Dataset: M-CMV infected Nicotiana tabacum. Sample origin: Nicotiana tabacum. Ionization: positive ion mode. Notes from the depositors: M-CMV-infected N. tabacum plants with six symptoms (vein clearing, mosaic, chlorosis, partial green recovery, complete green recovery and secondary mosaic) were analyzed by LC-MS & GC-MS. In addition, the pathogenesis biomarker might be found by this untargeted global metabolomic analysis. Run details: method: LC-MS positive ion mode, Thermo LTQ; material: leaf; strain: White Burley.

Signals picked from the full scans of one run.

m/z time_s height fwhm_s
460.4 366 2.3e4 3
749.3 366 2.1e4 3
696.6 366 1.9e4 4
536.5 366 1.7e4 6
692.7 366 1.7e4 3
693.9 366 1.5e4 7
932.5 366 1.4e4 4
842.1 366 1.4e4 4
416.4 367 5.6e4 3
862.7 367 4.9e4 2
902.6 367 4.8e4 3
854.8 367 4.5e4 6
858.5 367 4.4e4 1
889.4 367 4.0e4 1
459.4 367 3.2e4 3
765.9 367 3.2e4 5
860.7 367 3.0e4 2
440.4 367 2.8e4 4
479.5 367 2.5e4 3
819.5 367 2.3e4 3
984.1 367 2.3e4 7
579.1 367 1.8e4 2
999.5 367 1.8e4 8
869.0 367 1.8e4 7
265.3 367 1.7e4 3
436.8 367 1.5e4 4
552.6 367 1.5e4 2
537.5 367 1.4e4 4
832.3 367 1.4e4 3
408.0 367 7.0e4 4
604.2 367 6.2e4 2
878.6 367 5.8e4 3
873.3 367 5.7e4 3
844.5 367 4.0e4 3
817.4 367 2.7e4 2
426.4 367 2.7e4 3
748.6 367 2.7e4 1
697.0 367 2.5e4 5
974.4 367 2.4e4 5
938.0 367 2.2e4 4
771.0 367 1.9e4 4
719.4 367 1.6e4 3
857.8 367 1.6e4 14
155.3 367 1.5e4 3
799.5 368 6.3e4 3
495.5 368 4.5e4 2
882.4 368 4.1e4 11
407.0 368 3.6e4 2
815.7 368 3.6e4 4
556.9 368 3.5e4 4
788.0 368 3.4e4 2
766.7 368 2.9e4 4
795.8 368 2.0e4 7
920.6 368 1.6e4 3
625.8 368 1.3e4 3
689.5 368 5.2e4 2
557.2 368 3.0e4 3
834.7 368 2.4e4 9
891.5 368 2.3e4 3
399.4 368 1.9e4 4
438.7 368 1.5e4 1
904.5 369 5.5e4 5
696.2 369 2.8e4 3
689.8 369 2.8e4 6
453.7 369 2.0e4 2
950.7 369 1.9e4 11
917.9 369 1.7e4 7
673.3 369 1.6e4 3
200.9 369 5.5e4 18
981.2 369 4.3e4 5
822.0 369 3.5e4 3
828.5 369 2.4e4 3
911.6 369 2.3e4 6
208.9 369 2.2e4 3
296.1 369 1.7e4 2
865.9 369 1.5e4 3
309.3 369 1.4e4 3
942.5 369 1.3e4 6
613.5 370 5.8e4 4
901.8 370 4.3e4 6
875.7 370 4.0e4 9
627.7 370 3.5e4 3
698.5 370 2.9e4 5
900.7 370 2.8e4 4
837.0 370 2.3e4 7
824.7 370 2.2e4 10
206.1 370 2.1e4 9
684.4 370 1.9e4 10
937.0 370 1.7e4 4
781.5 370 1.6e4 2
592.8 370 1.6e4 4
332.2 370 1.5e4 8
271.4 370 1.4e4 4
787.1 370 1.3e4 4
262.1 370 1.3e4 5
982.2 370 6.2e4 3
853.8 370 3.9e4 8
702.5 370 3.3e4 9
852.6 370 2.9e4 8
301.3 370 2.7e4 7
